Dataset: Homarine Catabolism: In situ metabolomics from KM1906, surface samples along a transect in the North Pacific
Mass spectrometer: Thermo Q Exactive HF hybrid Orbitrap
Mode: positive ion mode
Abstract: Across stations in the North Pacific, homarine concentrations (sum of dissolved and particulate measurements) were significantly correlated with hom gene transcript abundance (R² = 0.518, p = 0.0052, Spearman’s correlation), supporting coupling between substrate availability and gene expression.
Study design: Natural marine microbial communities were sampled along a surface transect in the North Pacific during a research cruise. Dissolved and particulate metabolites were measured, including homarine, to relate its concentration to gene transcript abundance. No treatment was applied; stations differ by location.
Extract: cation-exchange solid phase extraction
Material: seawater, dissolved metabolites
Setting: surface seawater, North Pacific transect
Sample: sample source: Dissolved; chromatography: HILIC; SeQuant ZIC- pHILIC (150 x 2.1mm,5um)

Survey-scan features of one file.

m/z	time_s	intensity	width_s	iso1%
268.154	134	2.6e4	15	-
218.139	134	2.6e4	8	-
265.155	134	2.3e4	4	-
316.164	134	2.3e4	5	-
272.150	134	2.0e4	8	-
258.279	134	2.0e4	8	-
152.071	135	8.0e4	12	-
82.066	135	7.8e4	16	-
256.166	135	7.4e4	4	-
202.144	135	6.7e4	6	-
185.117	135	6.7e4	5	-
169.086	135	6.6e4	5	-
211.108	135	5.1e4	10	-
139.050	135	4.4e4	11	-
216.123	135	4.1e4	6	-
315.158	135	4.0e4	5	-
83.050	135	3.7e4	7	-
125.082	135	3.0e4	22	-
244.264	135	3.0e4	40	-
157.097	135	2.7e4	31	-
125.060	135	2.0e4	8	-
280.176	136	5.9e4	6	-
189.066	136	4.3e4	5	-
138.085	136	2.5e4	9	-
137.107	136	2.4e4	104	-
329.280	137	4.0e4	46	-
173.081	137	3.9e4	6	-
255.075	137	2.5e4	54	-
180.044	137	1.8e4	21	-
315.301	138	7.1e4	13	-
328.164	138	5.2e4	8	-
191.111	138	3.2e4	58	-
168.946	138	3.0e4	34	-
163.050	138	2.8e4	18	-
357.099	138	2.3e4	33	-
197.071	138	2.2e4	14	-
213.093	138	1.7e4	11	-
231.251	138	1.6e4	11	-
86.084	138	1.5e4	19	-
111.056	139	6.7e4	22	-
234.918	139	3.3e4	11	-
193.095	139	2.9e4	20	-
227.460	139	2.0e4	14	-
117.139	139	1.6e4	5	-
122.024	140	5.8e4	15	-
139.018	140	5.1e4	46	-
97.992	140	2.9e4	29	-
139.092	140	2.8e4	6	-
256.059	140	2.5e4	31	-
208.935	140	1.8e4	40	-
110.097	140	1.6e4	9	-
162.985	140	1.6e4	20	-
226.108	141	2.4e4	31	-
126.128	141	2.0e4	26	-
160.097	141	1.9e4	19	-
158.097	141	1.8e4	9	-
142.004	141	1.6e4	10	-
182.081	141	1.6e4	11	-
212.033	142	3.1e4	24	-
184.108	142	2.2e4	12	-
184.038	142	2.0e4	50	-
105.034	142	1.9e4	8	-
230.085	142	1.9e4	8	-
144.077	142	1.8e4	40	-
138.066	143	3.2e4	60	-
157.122	143	1.5e4	8	-
99.092	144	5.0e4	80	-
339.088	144	2.3e4	124	-
273.253	144	1.7e4	5	-
188.027	144	1.6e4	15	-
278.212	144	1.6e4	61	-
218.936	145	2.9e4	34	-
88.096	145	2.6e4	65	-
330.264	145	1.9e4	25	-
185.154	145	1.8e4	85	-
179.064	145	1.5e4	8	-
144.928	146	4.9e4	32	-
148.035	146	1.8e4	18	-
258.086	146	1.5e4	8	-
288.113	147	3.5e4	25	-
187.050	147	2.3e4	22	-
297.041	147	1.8e4	7	-
154.134	147	1.5e4	8	-
319.055	147	1.5e4	9	-
79.022	148	1.9e4	17	-
199.054	148	1.8e4	14	-
355.935	148	1.7e4	9	-
142.098	148	1.5e4	10	-
360.248	149	7.5e4	41	-
72.045	149	3.3e4	11	-
193.102	149	2.7e4	24	-
231.159	149	1.6e4	12	-
169.086	150	1.8e4	24	-
208.170	150	1.7e4	11	-
78.956	150	1.6e4	13	-
315.191	151	7.4e4	42	23
158.081	151	3.4e4	37	-
141.038	151	1.9e4	17	-
226.211	151	1.9e4	32	-
84.045	151	1.8e4	31	-
